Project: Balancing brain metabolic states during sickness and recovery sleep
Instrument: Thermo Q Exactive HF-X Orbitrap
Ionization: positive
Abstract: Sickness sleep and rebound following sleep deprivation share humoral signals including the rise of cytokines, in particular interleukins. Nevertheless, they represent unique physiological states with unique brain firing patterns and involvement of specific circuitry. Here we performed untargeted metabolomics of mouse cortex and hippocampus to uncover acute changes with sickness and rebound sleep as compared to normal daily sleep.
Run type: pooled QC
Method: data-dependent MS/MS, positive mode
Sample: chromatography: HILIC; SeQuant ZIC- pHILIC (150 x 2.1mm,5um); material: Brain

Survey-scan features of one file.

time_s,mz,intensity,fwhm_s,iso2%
942,726.845,1.2e6,8,-
942,176.991,6.2e5,13,-
942,212.101,3.6e5,15,-
943,550.880,3.5e6,9,5
943,902.808,3.7e5,9,-
944,114.066,4.2e6,4,-
944,748.826,1.4e6,6,-
944,924.790,3.9e5,6,-
945,74.096,3.8e6,4,-
945,572.862,3.4e6,6,3
946,396.898,5.8e6,7,2
946,594.844,2.2e6,6,-
946,770.808,9.7e5,5,-
947,182.165,3.0e6,5,-
947,616.826,1.8e6,5,-
947,792.790,7.1e5,5,-
947,814.772,7.1e5,4,-
948,418.880,4.2e6,6,-
948,440.862,3.5e6,6,-
948,638.808,1.6e6,5,-
948,660.790,1.3e6,5,-
948,836.753,5.2e5,5,-
948,858.735,4.0e5,4,-
949,462.844,2.9e6,6,-
949,682.772,1.1e6,4,-
949,546.826,7.3e5,7,-
949,880.717,6.2e5,4,-
949,704.753,4.3e5,5,-
949,766.754,4.1e5,4,-
949,902.699,4.1e5,4,-
949,86.060,1.4e6,50,-
949,484.826,1.2e6,6,-
949,506.808,5.2e5,8,-
949,630.808,4.1e5,6,-
950,264.899,6.0e6,20,-
950,590.790,6.3e5,6,-
950,568.808,4.5e5,6,-
950,612.772,3.8e5,5,-
950,696.754,3.8e5,7,-
951,286.880,4.2e6,19,-
951,72.081,2.8e6,9,-
951,370.863,6.1e5,19,-
951,348.881,6.1e5,19,-
951,494.863,5.7e5,19,-
951,538.827,4.6e5,15,-
952,326.873,2.6e6,19,-
952,392.844,1.9e6,18,-
952,432.837,1.3e6,18,-
952,560.809,6.4e5,14,-
952,644.791,5.3e5,15,-
952,684.810,4.6e5,16,-
952,622.809,4.4e5,6,-
952,604.773,4.0e5,11,-
952,454.845,3.9e5,17,-
952,476.827,3.8e5,9,-
953,114.066,4.8e6,15,-
953,130.050,2.3e6,61,-
953,666.773,6.8e5,16,-
953,578.845,5.1e5,18,-
953,498.808,4.8e5,16,-
953,582.791,4.8e5,15,-
953,538.801,4.6e5,15,-
954,700.819,3.7e5,11,-
956,541.819,4.9e5,10,-
957,182.165,3.3e6,10,-
957,72.081,2.7e6,19,-
957,508.846,7.6e5,12,-
957,688.755,4.2e5,15,-
957,472.827,3.8e5,12,-
958,446.846,6.1e6,12,-
958,592.802,1.2e6,12,-
958,654.828,8.9e5,11,-
958,530.828,8.8e5,11,-
958,358.892,8.4e5,10,-
958,636.792,7.6e5,12,-
958,393.863,5.8e5,9,-
958,676.810,5.7e5,11,-
958,435.855,5.2e5,11,-
958,202.924,4.9e5,24,-
958,674.837,4.3e5,11,-
958,685.828,4.0e5,10,-
958,398.885,3.4e5,12,-
959,380.874,7.2e6,12,-
959,252.928,1.4e6,12,-
959,658.774,1.2e6,11,-
959,548.864,9.0e5,12,-
959,570.846,8.1e5,11,-
959,466.842,5.0e5,11,-
959,698.792,4.2e5,12,-
959,758.820,4.0e5,9,-
959,822.792,3.6e5,9,-
959,590.855,3.6e5,13,-
959,658.828,3.5e5,13,-
960,296.918,4.1e6,10,-
960,318.900,3.9e6,11,-
960,208.938,3.7e6,10,-
960,105.042,2.6e6,13,-
960,358.918,2.5e6,11,-
960,526.882,1.8e6,11,-
960,424.864,1.5e6,11,-
960,261.961,1.0e6,23,-
960,716.829,9.1e5,11,-
960,486.864,8.9e5,12,-
960,464.882,8.2e5,12,-
960,592.828,7.3e5,11,-
960,610.865,6.1e5,11,-
960,738.811,5.7e5,10,-
960,314.902,5.3e5,12,-
960,621.855,5.1e5,12,-
960,147.998,4.3e5,11,-
960,694.847,4.2e5,10,-
960,884.793,4.1e5,10,-
960,283.943,3.9e5,15,-
960,274.936,4.2e6,11,-
960,106.971,2.9e6,9,-
960,212.936,1.9e6,10,-
960,380.900,1.9e6,11,-
960,128.965,1.7e6,3,-
960,128.956,1.6e6,8,-
960,632.846,1.0e6,10,-
960,128.957,6.9e5,7,-
960,442.900,6.8e5,11,-
960,410.881,6.6e5,20,-
960,663.846,4.6e5,11,-
960,601.846,4.6e5,10,-
960,705.837,3.8e5,12,-
960,282.909,3.7e5,18,-
960,276.914,3.6e5,7,-
961,486.838,3.3e6,12,-
961,552.810,2.8e6,12,-
961,157.083,1.6e6,13,-
961,402.882,1.2e6,12,-
961,800.811,5.4e5,11,-
961,698.766,5.1e5,9,-
962,184.920,2.1e6,4,-
962,234.077,9.9e5,19,-
962,614.810,6.9e5,11,-
962,275.913,5.1e5,11,-
962,720.774,3.7e5,11,-
962,579.864,3.6e5,12,-
963,118.086,5.6e6,7,-
963,135.101,4.5e6,111,-
964,152.128,7.4e6,57,-
964,114.066,4.5e6,4,-
964,128.965,1.4e6,7,-
964,139.112,4.0e5,7,-
964,84.911,3.8e5,12,-
965,128.951,1.1e6,3,-
965,502.812,6.8e5,7,-
965,568.784,6.7e5,6,-
966,356.855,2.4e6,6,-
966,396.848,1.7e6,6,-
966,462.820,1.2e6,6,-
966,334.873,6.2e5,7,-
966,608.776,3.6e5,6,-
966,542.856,3.5e5,7,-
966,440.838,3.4e5,3,-
967,184.920,6.3e6,7,-
967,250.891,5.2e6,6,-
967,290.884,3.8e6,7,-
967,342.847,6.7e5,6,-
967,312.892,6.1e5,6,-
967,224.912,5.2e5,7,-
967,518.786,4.9e5,4,-
967,408.818,4.9e5,7,-
967,290.910,4.7e5,7,-
967,584.758,4.5e5,3,-
968,280.873,1.6e6,6,-
968,372.829,1.1e6,5,-
968,302.854,1.1e6,5,-
968,412.822,1.1e6,4,-
968,478.794,6.1e5,4,-
968,186.918,4.2e5,5,-
969,266.865,3.1e6,6,-
969,306.858,2.2e6,4,-
969,258.891,2.1e6,6,-
969,318.828,5.9e5,5,-
969,428.796,5.9e5,4,-
969,494.768,5.5e5,4,-
969,358.821,4.3e5,5,-
969,268.863,3.8e5,5,-
969,424.792,3.8e5,4,-
969,328.866,3.8e5,5,-
969,350.847,3.5e5,6,-
970,200.894,4.2e6,4,-
970,70.065,1.8e6,7,-
970,322.832,1.3e6,4,-
970,122.945,9.9e5,9,-
970,388.803,8.6e5,4,-
970,80.954,8.3e5,8,-
970,444.770,4.8e5,4,-
970,510.741,4.8e5,4,-
970,144.930,4.7e5,7,-
970,374.795,3.6e5,4,-
970,236.909,3.7e6,8,-
970,182.165,3.2e6,9,-
970,296.846,1.0e6,6,-
970,284.837,6.0e5,6,-
970,202.892,5.8e5,5,-
970,334.802,5.5e5,6,-
